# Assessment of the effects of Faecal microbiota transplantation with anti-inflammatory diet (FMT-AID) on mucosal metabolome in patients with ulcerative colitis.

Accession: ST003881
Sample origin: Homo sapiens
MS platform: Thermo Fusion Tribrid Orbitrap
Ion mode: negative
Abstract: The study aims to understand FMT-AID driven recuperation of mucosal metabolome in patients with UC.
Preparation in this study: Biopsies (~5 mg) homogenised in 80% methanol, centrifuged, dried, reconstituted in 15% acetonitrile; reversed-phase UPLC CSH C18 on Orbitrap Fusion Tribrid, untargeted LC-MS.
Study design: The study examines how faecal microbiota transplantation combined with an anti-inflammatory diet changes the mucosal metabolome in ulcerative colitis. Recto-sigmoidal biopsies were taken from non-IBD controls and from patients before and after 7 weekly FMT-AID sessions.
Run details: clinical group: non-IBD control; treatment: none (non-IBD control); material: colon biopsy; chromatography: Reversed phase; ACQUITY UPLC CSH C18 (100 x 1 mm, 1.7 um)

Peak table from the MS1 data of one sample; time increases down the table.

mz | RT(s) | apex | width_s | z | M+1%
502.1182 | 413 | 9.4e3 | 57 | - | -
169.9917 | 413 | 7.3e3 | 16 | - | -
73.9704 | 413 | 7.1e3 | 28 | - | -
169.0142 | 413 | 6.1e3 | 21 | - | -
218.0493 | 415 | 6.3e4 | 28 | - | -
228.9603 | 415 | 1.5e4 | 144 | - | -
174.9515 | 415 | 1.0e4 | 252 | - | -
324.0584 | 415 | 8.4e3 | 14 | - | -
226.0650 | 415 | 8.3e3 | 43 | - | -
259.1192 | 415 | 8.3e3 | 9 | - | -
458.0779 | 415 | 6.9e3 | 30 | - | -
146.9611 | 416 | 4.4e4 | 318 | - | -
385.2458 | 416 | 1.7e4 | 9 | - | -
222.9502 | 416 | 9.3e3 | 51 | - | -
174.0593 | 416 | 9.1e3 | 18 | - | -
567.0527 | 416 | 7.5e3 | 25 | - | -
139.0035 | 416 | 7.1e3 | 103 | - | -
297.0552 | 416 | 6.7e3 | 11 | - | -
179.0713 | 416 | 6.1e3 | 11 | - | -
91.0127 | 418 | 2.9e4 | 11 | - | -
429.2067 | 418 | 2.0e4 | 9 | - | -
154.0145 | 418 | 1.8e4 | 300 | - | -
236.9295 | 418 | 1.3e4 | 37 | - | -
273.0916 | 418 | 1.1e4 | 9 | - | -
385.8738 | 418 | 9.8e3 | 147 | - | -
91.0990 | 418 | 5.9e3 | 25 | - | -
257.0070 | 418 | 5.9e3 | 43 | - | -
309.1094 | 420 | 4.1e4 | 9 | - | -
281.1032 | 420 | 1.1e4 | 48 | - | -
116.9312 | 420 | 8.7e3 | 53 | - | -
462.1884 | 420 | 7.8e3 | 7 | - | -
238.9129 | 420 | 7.3e3 | 48 | - | -
232.9318 | 420 | 6.0e3 | 16 | - | -
394.1621 | 422 | 4.3e4 | 9 | - | -
383.1925 | 422 | 2.6e4 | 7 | - | -
349.1197 | 422 | 1.3e4 | 12 | - | -
300.1355 | 422 | 9.5e3 | 11 | - | -
356.1466 | 422 | 9.0e3 | 7 | - | -
316.5319 | 422 | 8.9e3 | 20 | - | -
316.1880 | 422 | 8.8e3 | 7 | - | -
